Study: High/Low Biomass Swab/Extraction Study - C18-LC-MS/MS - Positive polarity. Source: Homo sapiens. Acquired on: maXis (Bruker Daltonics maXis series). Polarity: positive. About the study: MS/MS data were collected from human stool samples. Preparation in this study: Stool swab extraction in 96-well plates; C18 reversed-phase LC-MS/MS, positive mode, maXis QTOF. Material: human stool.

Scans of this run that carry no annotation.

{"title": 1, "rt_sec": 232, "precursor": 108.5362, "ms2": [[89.5032, 17], [91.3124, 11], [96.0205, 31], [96.5141, 27], [97.0265, 56], [97.5128, 33], [98.5120, 100], [99.2185, 12], [100.2450, 22], [105.5201, 24], [106.1849, 11], [106.5212, 28], [107.0286, 31]]}

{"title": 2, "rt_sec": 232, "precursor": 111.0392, "ms2": [[79.0168, 37], [84.0787, 37], [87.0023, 59], [87.0172, 10], [88.0227, 37], [89.0242, 27], [91.0238, 41], [96.0108, 30], [97.0293, 100], [99.0122, 60], [100.0281, 31], [101.0588, 9], [106.0374, 41], [111.0428, 40]]}

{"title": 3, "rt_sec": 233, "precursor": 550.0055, "ms2": [[115.9626, 38], [319.9195, 34], [337.1048, 91], [338.1102, 72], [427.0838, 35], [432.4749, 40], [488.2552, 34], [496.8683, 33], [509.9965, 43], [519.0069, 35], [519.5054, 72], [520.4980, 40], [526.9937, 100], [527.4866, 50]]}

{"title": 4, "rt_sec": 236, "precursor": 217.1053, "ms2": [[105.0350, 24], [125.0392, 39], [135.9615, 25], [136.9788, 21], [152.1116, 21], [158.0875, 22], [163.1099, 21], [164.1119, 24], [165.0275, 21], [189.0497, 23], [193.0508, 21], [195.0477, 46], [198.1840, 21], [217.1046, 100]]}

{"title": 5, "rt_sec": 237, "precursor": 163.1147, "ms2": [[84.9597, 69], [116.9680, 64], [122.0164, 72], [122.0449, 79], [137.0533, 67], [139.9838, 100], [140.0558, 62], [144.0009, 83], [144.9972, 67], [149.0547, 71], [149.9736, 57], [151.0615, 67], [157.0354, 66], [163.1141, 83]]}

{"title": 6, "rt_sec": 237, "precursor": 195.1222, "ms2": [[92.9651, 62], [118.9242, 66], [136.0723, 98], [141.9729, 66], [154.9298, 55], [157.0255, 44], [164.0763, 58], [173.9594, 41], [174.0066, 70], [175.0651, 63], [176.0266, 45], [176.9934, 38], [177.0595, 51], [195.1207, 100]]}

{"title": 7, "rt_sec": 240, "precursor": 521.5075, "ms2": [[208.0154, 15], [208.9628, 14], [226.9129, 15], [229.9280, 15], [340.9012, 19], [389.0327, 18], [437.4966, 13], [439.0742, 13], [453.9331, 21], [454.9291, 14], [489.4951, 14], [498.4936, 100], [507.5001, 25], [509.5120, 15]]}

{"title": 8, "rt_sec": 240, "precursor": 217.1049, "ms2": [[83.0881, 22], [84.9579, 16], [103.0271, 24], [113.0598, 18], [130.9797, 20], [135.1133, 21], [154.0501, 15], [158.0812, 15], [175.9977, 17], [186.0168, 18], [190.0572, 26], [191.9036, 17], [214.0487, 25], [217.1058, 100]]}

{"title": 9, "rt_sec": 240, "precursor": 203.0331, "ms2": [[101.9472, 46], [119.0154, 40], [130.0881, 52], [144.0000, 75], [144.0988, 48], [158.1137, 45], [160.9830, 100], [162.9730, 46], [185.1366, 36], [191.0975, 51], [197.0076, 60], [200.1004, 49], [201.0691, 38], [201.0973, 44]]}

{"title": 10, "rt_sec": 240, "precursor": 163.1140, "ms2": [[102.9827, 58], [105.0326, 51], [107.0225, 60], [109.0996, 66], [114.9534, 59], [121.9703, 49], [128.0466, 52], [138.0654, 68], [139.9797, 89], [144.9922, 67], [145.1048, 72], [151.1056, 56], [161.0699, 70], [163.1166, 100]]}

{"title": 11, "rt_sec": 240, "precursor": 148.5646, "ms2": [[82.0709, 5], [88.0738, 62], [90.9726, 54], [105.0313, 63], [111.9863, 55], [116.9724, 51], [121.0170, 43], [123.9634, 49], [131.0002, 59], [131.9326, 45], [132.0018, 100]]}

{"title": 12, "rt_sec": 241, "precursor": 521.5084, "ms2": [[173.8992, 40], [185.0933, 45], [296.0529, 43], [344.9991, 42], [379.9416, 46], [382.8226, 40], [428.9513, 41], [451.4837, 40], [471.0695, 49], [479.4824, 45], [498.4873, 69], [507.4978, 100], [507.6109, 50], [508.0091, 57]]}

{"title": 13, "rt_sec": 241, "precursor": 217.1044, "ms2": [[97.9885, 11], [105.0305, 16], [126.0931, 11], [133.0929, 11], [135.9639, 10], [155.1031, 13], [158.0862, 10], [172.1026, 10], [172.9984, 10], [175.0389, 12], [175.8817, 14], [198.0428, 15], [202.0090, 13], [217.1049, 100]]}

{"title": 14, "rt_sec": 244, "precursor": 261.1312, "ms2": [[130.0621, 23], [143.9945, 21], [160.9892, 17], [174.8969, 16], [187.0949, 21], [194.9091, 17], [199.0612, 16], [203.9919, 17], [210.8264, 16], [216.0313, 24], [224.2582, 16], [238.1877, 27], [257.0336, 20], [261.1308, 100]]}

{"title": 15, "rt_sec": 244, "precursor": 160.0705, "ms2": [[76.0750, 80], [78.0735, 78], [97.9669, 66], [115.0344, 75], [118.0392, 98], [119.9760, 83], [122.0121, 83], [122.1175, 49], [128.9895, 80], [137.0534, 100], [137.9883, 59], [142.0938, 41]]}

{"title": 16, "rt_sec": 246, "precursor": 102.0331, "ms2": [[78.9614, 8], [79.0187, 54], [80.0037, 5], [84.9579, 7], [84.9853, 2], [88.0227, 100], [89.0073, 2], [90.8759, 2], [91.0276, 11], [97.0270, 38], [100.0281, 2], [100.1256, 4]]}

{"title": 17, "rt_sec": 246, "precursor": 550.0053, "ms2": [[130.0835, 52], [236.1576, 41], [338.1006, 36], [442.9695, 37], [452.1555, 38], [488.7298, 37], [519.0065, 69], [526.9846, 100], [527.4863, 37], [527.9818, 36], [528.5073, 38], [531.4984, 34], [532.0143, 39], [540.5364, 39]]}

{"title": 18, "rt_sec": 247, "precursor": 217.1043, "ms2": [[111.0834, 25], [114.0641, 16], [127.0437, 23], [150.0102, 17], [151.9254, 24], [152.1926, 8], [153.9514, 16], [158.0787, 22], [174.9574, 17], [174.9837, 23], [195.0478, 46], [197.0047, 28], [215.0213, 19], [217.1044, 100]]}

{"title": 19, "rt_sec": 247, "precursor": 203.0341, "ms2": [[84.9554, 41], [97.9924, 35], [129.1024, 39], [143.9980, 100], [144.1083, 57], [148.9771, 39], [160.9891, 51], [162.0085, 80], [163.0211, 36], [178.9950, 41], [180.0190, 62], [185.1420, 38], [197.0159, 46], [200.0919, 43]]}

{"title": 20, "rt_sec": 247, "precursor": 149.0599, "ms2": [[90.9745, 35], [107.9273, 51], [109.9089, 20], [112.9879, 14], [121.0279, 65], [123.0486, 52], [123.9700, 37], [133.0837, 44], [139.0155, 38], [149.0633, 100]]}

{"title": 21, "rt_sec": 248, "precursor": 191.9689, "ms2": [[107.9645, 29], [110.0089, 26], [113.0704, 26], [121.9709, 31], [127.0930, 37], [129.0505, 26], [133.9659, 72], [136.0613, 30], [139.9806, 30], [151.9352, 33], [167.9767, 100], [169.9623, 29], [185.9599, 28], [186.1171, 32]]}

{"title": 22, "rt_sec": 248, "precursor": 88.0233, "ms2": [[86.0038, 100], [88.0212, 94]]}

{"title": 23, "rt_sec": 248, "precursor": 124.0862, "ms2": [[93.0706, 12], [100.0325, 41], [101.8639, 24], [111.9632, 6], [112.0915, 6], [124.0880, 100]]}

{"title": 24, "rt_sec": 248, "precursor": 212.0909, "ms2": [[84.0495, 51], [105.0326, 100], [109.0290, 49], [125.9826, 76], [129.9374, 48], [135.1745, 40], [143.9993, 45], [149.0597, 97], [151.0787, 41], [165.0328, 48], [167.0072, 46], [170.0846, 53], [193.9803, 48], [195.1145, 79]]}

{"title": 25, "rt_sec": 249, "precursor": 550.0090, "ms2": [[93.1281, 73], [115.9580, 100], [176.8824, 65], [248.9509, 67], [309.0411, 58], [310.8753, 62], [337.1030, 66], [407.0197, 60], [449.0326, 76], [454.9375, 65], [501.9558, 74], [504.7838, 73], [520.0085, 59], [526.9929, 62]]}

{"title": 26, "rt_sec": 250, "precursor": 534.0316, "ms2": [[161.9820, 46], [177.1098, 44], [210.9649, 41], [227.9503, 54], [303.9350, 43], [339.9363, 43], [435.8554, 54], [441.1929, 56], [447.0798, 40], [511.0132, 100], [511.5132, 50], [512.0056, 46], [515.1641, 46], [520.0038, 47]]}

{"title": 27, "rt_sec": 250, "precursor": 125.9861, "ms2": [[84.9595, 70], [98.9750, 38], [100.0341, 66], [104.0101, 37], [104.0284, 100], [106.0436, 55], [114.9214, 4], [117.0110, 45]]}

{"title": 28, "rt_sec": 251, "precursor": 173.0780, "ms2": [[79.0162, 44], [84.0386, 30], [104.0345, 40], [110.0048, 34], [114.0972, 55], [131.1140, 54], [132.0075, 67], [141.0860, 31], [149.9456, 30], [150.0163, 99], [153.0916, 62], [165.0710, 33], [167.9624, 33], [173.0764, 100]]}

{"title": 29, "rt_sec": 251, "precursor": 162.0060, "ms2": [[84.9597, 66], [97.9708, 57], [101.0568, 62], [107.0504, 100], [116.9788, 44], [135.0913, 44], [139.0061, 44], [139.9805, 58], [143.9961, 51], [144.9958, 61], [147.0444, 54], [151.0651, 80], [159.9640, 43], [162.0083, 67]]}

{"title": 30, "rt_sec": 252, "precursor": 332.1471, "ms2": [[142.0511, 44], [149.0635, 100], [151.0957, 46], [176.9908, 51], [187.0486, 41], [198.0414, 38], [204.9356, 39], [219.9706, 38], [233.0454, 40], [245.1509, 45], [246.0638, 42], [294.9181, 52], [315.1984, 43], [329.9557, 36]]}

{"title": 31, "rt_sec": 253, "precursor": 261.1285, "ms2": [[84.9597, 24], [116.9744, 24], [143.9959, 26], [155.0016, 40], [178.9987, 20], [183.1347, 21], [186.0113, 27], [203.0416, 20], [214.0777, 25], [220.0140, 20], [221.0431, 47], [235.1351, 25], [238.0372, 21], [261.1279, 100]]}

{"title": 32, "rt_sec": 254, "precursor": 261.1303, "ms2": [[126.9630, 22], [145.0190, 18], [167.0438, 19], [180.9752, 24], [197.0326, 21], [198.9489, 20], [200.1256, 20], [201.9439, 24], [203.0329, 63], [221.0132, 25], [236.9740, 19], [237.9636, 18], [239.0659, 19], [261.1291, 100]]}

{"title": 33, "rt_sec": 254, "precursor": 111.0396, "ms2": [[79.0177, 58], [87.0071, 50], [88.0242, 48], [88.9961, 35], [89.1011, 31], [90.0042, 39], [97.0303, 64], [97.9924, 38], [99.0106, 100], [99.8770, 49], [99.9466, 27], [102.0345, 45], [108.0161, 53]]}

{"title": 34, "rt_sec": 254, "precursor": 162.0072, "ms2": [[101.0308, 97], [105.0346, 82], [107.0471, 72], [127.1019, 72], [132.0467, 84], [135.0450, 84], [137.9882, 100], [139.9821, 75], [140.0041, 84], [144.9951, 74], [146.0215, 96], [147.0492, 75], [151.0395, 94], [151.0668, 85]]}

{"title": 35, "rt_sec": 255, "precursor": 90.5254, "ms2": [[75.0121, 10], [78.8978, 6], [78.9543, 14], [79.0181, 58], [79.0780, 2], [88.0233, 100], [89.0198, 12]]}

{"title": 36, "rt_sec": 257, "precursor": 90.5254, "ms2": [[79.0178, 63], [87.0023, 25], [87.0412, 13], [88.0247, 100], [88.0514, 5]]}

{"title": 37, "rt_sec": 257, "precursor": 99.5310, "ms2": [[87.0023, 100], [88.0211, 53], [97.0069, 55], [97.0282, 58]]}

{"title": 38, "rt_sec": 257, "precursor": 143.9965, "ms2": [[84.9576, 57], [85.8895, 31], [97.9924, 30], [102.0947, 57], [102.9704, 65], [104.0109, 100], [107.0676, 9], [121.9636, 89], [122.0295, 59], [125.9635, 41], [128.0428, 79]]}

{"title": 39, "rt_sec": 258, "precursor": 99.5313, "ms2": [[79.0196, 51], [80.9453, 48], [87.0074, 100], [88.0047, 54], [88.0243, 46], [89.0448, 7], [97.0290, 64], [97.9963, 27]]}

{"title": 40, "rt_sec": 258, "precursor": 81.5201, "ms2": [[79.0169, 100], [79.1487, 31], [79.1929, 8], [79.2053, 11]]}

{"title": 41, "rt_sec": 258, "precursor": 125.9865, "ms2": [[84.9603, 100], [86.1015, 15], [91.9193, 16], [97.0362, 28], [102.9704, 15], [102.9866, 5], [114.0937, 28], [115.0449, 27], [118.0390, 28], [122.9823, 22], [123.8459, 22], [124.0504, 28], [125.9858, 32]]}

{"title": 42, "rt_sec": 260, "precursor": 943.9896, "ms2": [[136.0681, 18], [187.8161, 21], [276.0151, 19], [362.7628, 15], [451.6693, 17], [481.1029, 20], [547.9294, 22], [668.8171, 15], [678.0679, 16], [740.6751, 21], [766.0384, 15], [837.8683, 17], [843.9451, 21], [943.9908, 100]]}

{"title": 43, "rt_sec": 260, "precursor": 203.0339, "ms2": [[100.0221, 34], [101.0627, 32], [101.9501, 56], [117.0260, 33], [142.0582, 31], [142.9720, 50], [160.9748, 30], [161.0067, 36], [162.0048, 100], [163.0185, 30], [182.0680, 33], [186.0112, 33], [190.0625, 33], [195.8649, 34]]}

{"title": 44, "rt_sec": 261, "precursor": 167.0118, "ms2": [[84.9577, 100], [92.0014, 33], [104.9979, 30], [105.0366, 29], [124.0873, 69], [124.1050, 42], [125.0837, 40], [125.9874, 45], [126.9988, 31], [127.9326, 34], [143.9894, 35], [145.0100, 31], [149.9638, 31], [162.0044, 34]]}

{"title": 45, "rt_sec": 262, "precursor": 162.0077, "ms2": [[80.9507, 71], [119.1541, 42], [119.9628, 65], [128.9849, 48], [139.0201, 55], [139.9781, 76], [140.0017, 58], [140.0323, 49], [144.0008, 100], [145.0190, 57], [145.0668, 48], [149.9833, 48], [151.0709, 52], [162.0047, 98]]}

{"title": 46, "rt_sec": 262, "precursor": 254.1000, "ms2": [[109.0995, 16], [114.0534, 17], [170.1570, 16], [172.0976, 100], [175.0388, 14], [195.0949, 18], [197.0576, 14], [207.1415, 15], [213.0113, 20], [214.0136, 16], [237.0014, 17], [241.9920, 15], [250.9482, 20], [254.1008, 71]]}

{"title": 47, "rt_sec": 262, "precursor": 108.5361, "ms2": [[96.0088, 88], [97.0284, 100], [97.9884, 74], [103.9918, 65], [104.0547, 14]]}

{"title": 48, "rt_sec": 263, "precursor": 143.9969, "ms2": [[84.9596, 100], [98.1046, 13], [98.9512, 43], [103.9817, 40], [104.0079, 82], [113.0386, 60], [121.9680, 32], [122.0234, 68], [125.9867, 72], [133.0584, 44], [137.9672, 52], [143.9962, 52]]}

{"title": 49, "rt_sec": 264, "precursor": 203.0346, "ms2": [[84.9615, 49], [101.9482, 81], [116.9830, 59], [133.9820, 56], [143.9986, 87], [160.9890, 43], [161.9827, 61], [162.0065, 100], [164.0508, 47], [180.0167, 49], [180.0483, 49], [184.0021, 47], [185.0905, 49], [197.0044, 46]]}

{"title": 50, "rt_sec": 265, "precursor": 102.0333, "ms2": [[79.0175, 86], [82.0221, 14], [84.9596, 9], [88.0010, 14], [88.0240, 100], [88.1223, 7], [88.9304, 8], [89.9853, 4], [91.0275, 11], [97.0287, 42], [100.0331, 16], [100.0917, 2]]}

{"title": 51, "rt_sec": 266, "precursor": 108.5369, "ms2": [[88.0215, 86], [92.0052, 50], [93.9491, 25], [97.8959, 24], [98.0160, 93], [99.0165, 100], [100.9388, 43]]}

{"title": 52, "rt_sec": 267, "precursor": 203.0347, "ms2": [[82.0239, 36], [84.9564, 40], [101.0596, 42], [129.1452, 46], [143.9507, 36], [143.9966, 100], [145.0093, 37], [158.1560, 37], [161.9642, 40], [162.9982, 54], [178.9949, 65], [180.0145, 51], [185.0580, 52], [198.1364, 54]]}

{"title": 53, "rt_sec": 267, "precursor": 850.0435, "ms2": [[264.0129, 54], [297.9405, 56], [381.6871, 54], [453.0731, 58], [459.9973, 62], [471.4099, 59], [503.1631, 59], [585.8218, 68], [677.9591, 82], [684.0658, 61], [688.9312, 56], [801.5875, 54], [807.9954, 100], [850.0473, 96]]}

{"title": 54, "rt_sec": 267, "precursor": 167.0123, "ms2": [[84.9604, 79], [104.9449, 37], [114.9703, 42], [120.8704, 51], [121.1044, 49], [123.0794, 36], [124.0871, 37], [125.0992, 46], [125.9889, 100], [132.0215, 52], [143.9944, 99], [149.9590, 35], [151.1030, 47], [153.9759, 40]]}

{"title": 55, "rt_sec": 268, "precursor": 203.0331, "ms2": [[87.0506, 47], [117.0519, 39], [144.0019, 50], [144.1028, 43], [144.9927, 44], [157.0753, 47], [157.9861, 42], [161.0496, 39], [162.0064, 100], [163.0110, 47], [167.9702, 43], [178.9908, 62], [180.1017, 44], [185.1203, 37]]}

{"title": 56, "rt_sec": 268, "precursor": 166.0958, "ms2": [[84.9593, 100], [106.0354, 24], [112.0747, 35], [113.0577, 24], [114.0853, 26], [124.0855, 99], [125.9848, 46], [129.0731, 31], [143.9985, 82], [144.0725, 31], [148.0539, 31], [162.0127, 27], [163.0262, 28], [166.0964, 73]]}

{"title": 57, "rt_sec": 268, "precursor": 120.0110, "ms2": [[79.0268, 100], [79.0710, 10], [88.0011, 57], [92.9037, 24], [97.0245, 53], [106.0334, 10], [118.0348, 50], [120.0077, 52]]}

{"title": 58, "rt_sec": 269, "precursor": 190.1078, "ms2": [[108.0575, 41], [126.9653, 45], [130.0866, 87], [131.0912, 38], [132.9920, 39], [143.9508, 39], [148.0950, 44], [166.9796, 39], [167.9559, 38], [167.9797, 62], [168.0269, 44], [173.1475, 36], [187.0758, 36], [190.1054, 100]]}

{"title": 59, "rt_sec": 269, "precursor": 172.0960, "ms2": [[112.0747, 24], [114.0880, 39], [116.9809, 25], [126.9921, 34], [130.0167, 24], [131.9269, 21], [131.9993, 32], [144.9783, 24], [150.0138, 34], [172.0944, 100]]}

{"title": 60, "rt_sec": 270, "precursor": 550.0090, "ms2": [[95.0121, 51], [248.9164, 39], [326.0705, 45], [330.0027, 39], [338.1937, 43], [365.0729, 49], [399.0768, 42], [435.7807, 44], [454.0728, 40], [510.9399, 45], [518.7397, 40], [526.9804, 40], [527.4886, 100], [531.9958, 42]]}
